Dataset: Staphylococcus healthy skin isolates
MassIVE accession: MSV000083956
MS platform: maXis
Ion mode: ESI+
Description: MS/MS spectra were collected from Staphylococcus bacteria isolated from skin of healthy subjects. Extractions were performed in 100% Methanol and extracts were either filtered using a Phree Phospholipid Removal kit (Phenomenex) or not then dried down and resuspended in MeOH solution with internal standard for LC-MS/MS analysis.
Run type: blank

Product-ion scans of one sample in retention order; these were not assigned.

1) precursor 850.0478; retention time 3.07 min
mz[254.968] = 0.059, mz[320.926] = 0.052, mz[348.977] = 0.048, mz[359.954] = 0.099, mz[387.118] = 0.046, mz[451.963] = 0.057, mz[543.966] = 0.068, mz[583.962] = 0.050, mz[635.959] = 0.050, mz[675.913] = 0.065, mz[675.986] = 0.157, mz[676.992] = 0.048, mz[807.810] = 0.050, mz[807.897] = 0.082, mz[807.996] = 1.000, mz[808.951] = 0.070, mz[808.998] = 0.181, mz[850.050] = 0.524

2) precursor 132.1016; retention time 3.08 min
mz[131.063] = 0.128, mz[132.100] = 1.000

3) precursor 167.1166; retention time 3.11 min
mz[84.959] = 0.656, mz[102.968] = 1.000, mz[107.090] = 0.828, mz[120.968] = 0.641, mz[125.084] = 0.656, mz[139.112] = 0.719, mz[144.004] = 0.781, mz[162.009] = 0.203

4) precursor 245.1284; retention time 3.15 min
mz[99.074] = 0.049, mz[124.083] = 0.123, mz[198.155] = 0.148, mz[200.105] = 0.212, mz[218.138] = 0.172, mz[228.236] = 0.132, mz[230.790] = 0.040, mz[234.102] = 0.169, mz[245.128] = 1.000

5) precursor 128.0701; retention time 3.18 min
mz[127.073] = 0.111, mz[128.071] = 1.000, mz[128.104] = 0.129

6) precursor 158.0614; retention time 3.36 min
mz[108.000] = 0.203, mz[158.060] = 1.000

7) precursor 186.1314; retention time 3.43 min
mz[79.022] = 0.170, mz[93.036] = 0.196, mz[119.979] = 0.136, mz[151.112] = 0.151, mz[163.117] = 1.000, mz[181.127] = 0.668, mz[186.132] = 0.513

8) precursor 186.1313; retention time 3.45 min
mz[112.115] = 0.128, mz[127.093] = 0.096, mz[140.106] = 0.123, mz[145.097] = 0.119, mz[163.116] = 1.000, mz[164.119] = 0.107, mz[179.793] = 0.086, mz[181.131] = 0.088, mz[181.945] = 0.098, mz[182.133] = 0.103, mz[186.131] = 0.632

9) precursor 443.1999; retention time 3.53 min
mz[102.057] = 0.242, mz[167.039] = 0.171, mz[185.043] = 0.376, mz[186.052] = 0.198, mz[212.002] = 0.171, mz[223.058] = 0.258, mz[224.070] = 0.497, mz[241.032] = 0.128, mz[241.076] = 0.581, mz[241.143] = 0.191, mz[259.051] = 0.178, mz[259.089] = 0.944, mz[260.079] = 0.121, mz[277.092] = 1.000, mz[278.095] = 0.242, mz[278.121] = 0.275, mz[279.107] = 0.282, mz[295.111] = 0.356

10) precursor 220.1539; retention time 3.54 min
mz[175.954] = 0.142, mz[185.119] = 0.117, mz[185.944] = 0.134, mz[203.085] = 0.097, mz[203.124] = 1.000, mz[205.072] = 0.202, mz[205.133] = 0.168

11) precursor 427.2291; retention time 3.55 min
mz[184.833] = 0.094, mz[185.985] = 0.073, mz[219.110] = 0.089, mz[225.076] = 0.166, mz[225.111] = 1.000, mz[226.113] = 0.235, mz[233.077] = 0.083, mz[233.141] = 0.164, mz[344.198] = 0.062, mz[356.178] = 0.112, mz[401.216] = 0.079, mz[417.237] = 0.108

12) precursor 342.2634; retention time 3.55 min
mz[128.062] = 0.047, mz[163.079] = 0.175, mz[281.062] = 0.057, mz[317.026] = 0.097, mz[318.908] = 0.045, mz[326.012] = 0.069, mz[342.262] = 1.000

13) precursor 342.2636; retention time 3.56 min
mz[132.102] = 0.248, mz[140.090] = 0.107, mz[155.089] = 0.231, mz[163.068] = 0.233, mz[193.132] = 0.147, mz[195.988] = 0.138, mz[234.180] = 0.055, mz[255.096] = 0.115, mz[276.064] = 0.138, mz[294.009] = 0.109, mz[340.063] = 0.121, mz[342.266] = 1.000

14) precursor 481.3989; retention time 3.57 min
mz[116.029] = 0.100, mz[160.183] = 0.109, mz[190.988] = 0.105, mz[206.003] = 0.081, mz[217.143] = 0.113, mz[247.076] = 0.081, mz[287.016] = 0.091, mz[287.070] = 0.135, mz[309.176] = 0.076, mz[342.166] = 0.085, mz[342.231] = 0.124, mz[342.264] = 0.170, mz[368.196] = 0.096, mz[384.263] = 0.098, mz[416.238] = 0.076, mz[432.921] = 0.115, mz[440.855] = 0.085, mz[481.400] = 1.000

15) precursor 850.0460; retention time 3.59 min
mz[256.963] = 0.040, mz[299.924] = 0.043, mz[431.943] = 0.051, mz[451.958] = 0.060, mz[472.942] = 0.044, mz[564.977] = 0.041, mz[655.971] = 0.061, mz[675.984] = 0.090, mz[807.997] = 1.000, mz[808.878] = 0.055, mz[809.003] = 0.162, mz[810.013] = 0.044, mz[850.045] = 0.328

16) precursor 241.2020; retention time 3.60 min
mz[84.083] = 0.143, mz[95.088] = 0.123, mz[121.103] = 0.088, mz[123.118] = 0.292, mz[124.116] = 0.178, mz[137.058] = 0.090, mz[140.143] = 0.117, mz[191.031] = 0.117, mz[215.011] = 0.079, mz[221.179] = 0.081, mz[241.203] = 1.000

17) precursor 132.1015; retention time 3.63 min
mz[86.095] = 0.232, mz[132.102] = 1.000

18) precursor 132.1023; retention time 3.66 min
mz[132.102] = 1.000, mz[132.521] = 0.029

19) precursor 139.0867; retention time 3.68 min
mz[101.022] = 0.053, mz[110.098] = 0.057, mz[121.058] = 0.086, mz[139.085] = 1.000

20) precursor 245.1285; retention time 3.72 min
mz[153.071] = 0.131, mz[155.082] = 0.144, mz[174.990] = 0.192, mz[181.086] = 0.125, mz[182.101] = 0.128, mz[183.153] = 0.119, mz[217.117] = 0.128, mz[217.146] = 0.114, mz[227.127] = 0.139, mz[245.127] = 1.000

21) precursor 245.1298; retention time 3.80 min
mz[154.071] = 0.086, mz[163.113] = 0.104, mz[198.994] = 0.147, mz[217.148] = 0.195, mz[245.128] = 1.000

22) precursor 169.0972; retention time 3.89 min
mz[84.959] = 0.133, mz[141.120] = 0.156, mz[155.976] = 0.118, mz[163.996] = 0.114, mz[169.100] = 1.000

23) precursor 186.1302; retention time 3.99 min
mz[117.070] = 0.078, mz[121.068] = 0.145, mz[145.108] = 0.272, mz[146.103] = 0.066, mz[161.926] = 0.070, mz[163.049] = 0.125, mz[163.079] = 0.128, mz[163.117] = 0.712, mz[164.104] = 0.166, mz[165.117] = 0.140, mz[166.150] = 0.076, mz[170.953] = 0.095, mz[181.129] = 0.335, mz[186.133] = 1.000

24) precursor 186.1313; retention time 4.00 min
mz[84.049] = 0.064, mz[93.028] = 0.076, mz[101.957] = 0.050, mz[127.093] = 0.076, mz[140.098] = 0.088, mz[145.105] = 0.188, mz[162.000] = 0.078, mz[163.112] = 1.000, mz[165.139] = 0.074, mz[169.075] = 0.098, mz[171.096] = 0.088, mz[181.121] = 0.352, mz[186.131] = 0.898

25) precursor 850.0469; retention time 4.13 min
mz[248.918] = 0.052, mz[299.931] = 0.089, mz[320.924] = 0.054, mz[348.975] = 0.111, mz[411.939] = 0.082, mz[451.199] = 0.047, mz[451.955] = 0.057, mz[471.954] = 0.065, mz[503.935] = 0.049, mz[543.946] = 0.049, mz[564.968] = 0.047, mz[583.942] = 0.050, mz[675.978] = 0.066, mz[807.881] = 0.067, mz[807.922] = 0.081, mz[808.009] = 1.000, mz[809.007] = 0.095, mz[850.056] = 0.328

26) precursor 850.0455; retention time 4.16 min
mz[157.052] = 0.058, mz[237.958] = 0.063, mz[251.111] = 0.049, mz[302.898] = 0.052, mz[319.932] = 0.052, mz[337.941] = 0.063, mz[341.908] = 0.047, mz[431.935] = 0.069, mz[523.954] = 0.060, mz[563.973] = 0.143, mz[635.981] = 0.060, mz[655.972] = 0.058, mz[675.981] = 0.159, mz[793.949] = 0.065, mz[807.893] = 0.123, mz[808.002] = 1.000, mz[809.000] = 0.181, mz[850.054] = 0.363

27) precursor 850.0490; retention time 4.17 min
mz[227.926] = 0.074, mz[319.944] = 0.055, mz[326.187] = 0.048, mz[340.931] = 0.105, mz[348.969] = 0.049, mz[368.993] = 0.058, mz[452.956] = 0.051, mz[543.953] = 0.064, mz[563.964] = 0.057, mz[655.978] = 0.071, mz[675.977] = 0.122, mz[676.949] = 0.048, mz[676.998] = 0.071, mz[679.360] = 0.048, mz[808.005] = 1.000, mz[809.005] = 0.103, mz[810.032] = 0.048, mz[850.048] = 0.548

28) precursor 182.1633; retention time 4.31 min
mz[141.011] = 0.704, mz[141.947] = 0.817, mz[159.967] = 1.000, mz[165.102] = 0.648, mz[176.021] = 0.733, mz[179.872] = 0.338

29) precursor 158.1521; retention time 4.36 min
mz[114.988] = 0.083, mz[115.956] = 0.078, mz[158.151] = 1.000

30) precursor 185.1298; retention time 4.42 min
mz[101.925] = 0.112, mz[125.959] = 0.103, mz[132.963] = 0.103, mz[140.092] = 0.139, mz[154.014] = 0.036, mz[156.016] = 0.048, mz[163.118] = 0.500, mz[167.072] = 0.103, mz[168.131] = 0.130, mz[179.046] = 0.142, mz[185.129] = 1.000
